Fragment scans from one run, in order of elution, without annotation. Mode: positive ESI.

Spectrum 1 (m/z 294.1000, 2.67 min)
{"mz": [248.1158, 247.1512, 161.0455, 160.0429, 133.0785, 132.1107],
 "intensity": [12, 6, 80, 100, 11, 19]}

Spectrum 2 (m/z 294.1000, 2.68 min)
{"mz": [248.1678, 247.1524, 161.0743, 160.0731, 133.1189, 132.1143],
 "intensity": [7, 8, 52, 100, 6, 18]}

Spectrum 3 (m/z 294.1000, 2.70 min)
{"mz": [248.1030, 247.1485, 161.0520, 160.0712, 133.0959, 132.1152],
 "intensity": [11, 7, 79, 100, 11, 19]}

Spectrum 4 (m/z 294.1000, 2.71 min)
{"mz": [248.1439, 247.1420, 161.0785, 160.0809, 133.1086, 132.1198],
 "intensity": [10, 7, 73, 100, 9, 19]}

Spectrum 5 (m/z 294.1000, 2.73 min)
{"mz": [248.1263, 247.1307, 161.0487, 160.0605, 133.0849, 132.0778],
 "intensity": [11, 7, 72, 100, 10, 19]}

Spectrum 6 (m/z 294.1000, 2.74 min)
{"mz": [248.1004, 247.1247, 161.0518, 160.0720, 133.0689, 132.0739],
 "intensity": [13, 6, 82, 100, 11, 21]}

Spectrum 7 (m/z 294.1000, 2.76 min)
{"mz": [248.1800, 247.1529, 161.0566, 160.0804, 133.0801, 132.1036],
 "intensity": [9, 7, 60, 100, 7, 18]}

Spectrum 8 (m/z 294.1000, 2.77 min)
{"mz": [248.1212, 247.0845, 161.0328, 160.0639, 133.0951, 132.0648],
 "intensity": [11, 7, 72, 100, 10, 19]}

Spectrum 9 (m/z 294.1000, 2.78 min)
{"mz": [248.1396, 247.1397, 161.0628, 160.0744, 133.1003, 132.1057],
 "intensity": [11, 7, 67, 100, 8, 18]}

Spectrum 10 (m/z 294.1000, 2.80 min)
{"mz": [248.1840, 247.1616, 161.0615, 160.0752, 133.1077, 132.0935],
 "intensity": [12, 5, 79, 100, 10, 19]}

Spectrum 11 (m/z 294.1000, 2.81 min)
{"mz": [248.1135, 247.1280, 161.0519, 160.0709, 133.0774, 132.0730],
 "intensity": [6, 8, 43, 100, 5, 18]}

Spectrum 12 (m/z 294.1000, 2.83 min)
{"mz": [248.1531, 247.1461, 161.0764, 160.0566, 133.1068, 132.1127],
 "intensity": [9, 7, 59, 100, 8, 18]}

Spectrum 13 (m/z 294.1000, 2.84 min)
{"mz": [248.1181, 247.0762, 161.0257, 160.0449, 133.0736, 132.0677],
 "intensity": [10, 6, 65, 100, 9, 19]}

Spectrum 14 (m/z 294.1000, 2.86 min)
{"mz": [248.1513, 247.1236, 161.0368, 160.0706, 133.0730, 132.1040],
 "intensity": [12, 5, 87, 100, 11, 18]}

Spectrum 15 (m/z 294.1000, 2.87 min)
{"mz": [248.1457, 247.1212, 161.0519, 160.0798, 133.0671, 132.0833],
 "intensity": [12, 6, 79, 100, 9, 19]}

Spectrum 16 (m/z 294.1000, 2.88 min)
{"mz": [248.1689, 247.1517, 161.0674, 160.0892, 133.0884, 132.0933],
 "intensity": [10, 6, 70, 100, 9, 19]}

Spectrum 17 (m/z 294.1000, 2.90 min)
{"mz": [248.1010, 247.1286, 161.0488, 160.1037, 133.0617, 132.0670],
 "intensity": [10, 7, 69, 100, 9, 19]}

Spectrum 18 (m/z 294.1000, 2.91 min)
{"mz": [248.1595, 247.1207, 161.0721, 160.0800, 133.0774, 132.0805],
 "intensity": [7, 8, 54, 100, 7, 18]}

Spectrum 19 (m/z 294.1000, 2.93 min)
{"mz": [248.0718, 247.0825, 161.0349, 160.0412, 133.0568, 132.0760],
 "intensity": [9, 6, 65, 100, 10, 18]}

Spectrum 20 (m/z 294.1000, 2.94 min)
{"mz": [248.1103, 247.1628, 161.0570, 160.0552, 133.0913, 132.0885],
 "intensity": [7, 7, 52, 100, 6, 18]}

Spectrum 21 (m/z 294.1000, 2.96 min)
{"mz": [248.1657, 247.1762, 161.0819, 160.0989, 133.1000, 132.1017],
 "intensity": [11, 7, 84, 100, 11, 19]}

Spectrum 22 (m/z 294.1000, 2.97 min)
{"mz": [248.0888, 247.1342, 161.0457, 160.0887, 133.0558, 132.0813],
 "intensity": [7, 8, 55, 100, 7, 19]}

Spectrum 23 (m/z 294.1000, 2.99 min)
{"mz": [248.1043, 247.1208, 161.0679, 160.0530, 133.0880, 132.1020],
 "intensity": [7, 7, 56, 100, 8, 17]}

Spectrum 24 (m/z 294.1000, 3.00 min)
{"mz": [248.1246, 247.0969, 161.0478, 160.0287, 133.0743, 132.0643],
 "intensity": [8, 7, 56, 100, 8, 19]}

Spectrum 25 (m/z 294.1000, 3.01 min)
{"mz": [248.1528, 247.1437, 161.0574, 160.0483, 133.1011, 132.0880],
 "intensity": [9, 7, 53, 100, 6, 17]}

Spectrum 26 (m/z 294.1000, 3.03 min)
{"mz": [248.1426, 247.1540, 161.0509, 160.0943, 133.0675, 132.0847],
 "intensity": [11, 6, 67, 100, 8, 19]}

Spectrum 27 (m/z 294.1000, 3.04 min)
{"mz": [248.1087, 247.1122, 161.0344, 160.0386, 133.0562, 132.0830],
 "intensity": [10, 6, 69, 100, 11, 18]}

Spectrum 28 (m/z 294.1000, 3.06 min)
{"mz": [248.1691, 247.1541, 161.0826, 160.0706, 133.0990, 132.0985],
 "intensity": [8, 7, 50, 100, 7, 17]}

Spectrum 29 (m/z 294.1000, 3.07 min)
{"mz": [248.1878, 247.1580, 161.0782, 160.1028, 133.1277, 132.1333],
 "intensity": [9, 6, 66, 100, 9, 19]}

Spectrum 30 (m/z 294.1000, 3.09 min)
{"mz": [248.1102, 247.1918, 161.0826, 160.1098, 133.1001, 132.1085],
 "intensity": [8, 6, 58, 100, 8, 17]}

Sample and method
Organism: Homo sapiens
Instrument: LTQ Orbitrap Velos (Thermo Scientific)
Material: maternal plasma
Data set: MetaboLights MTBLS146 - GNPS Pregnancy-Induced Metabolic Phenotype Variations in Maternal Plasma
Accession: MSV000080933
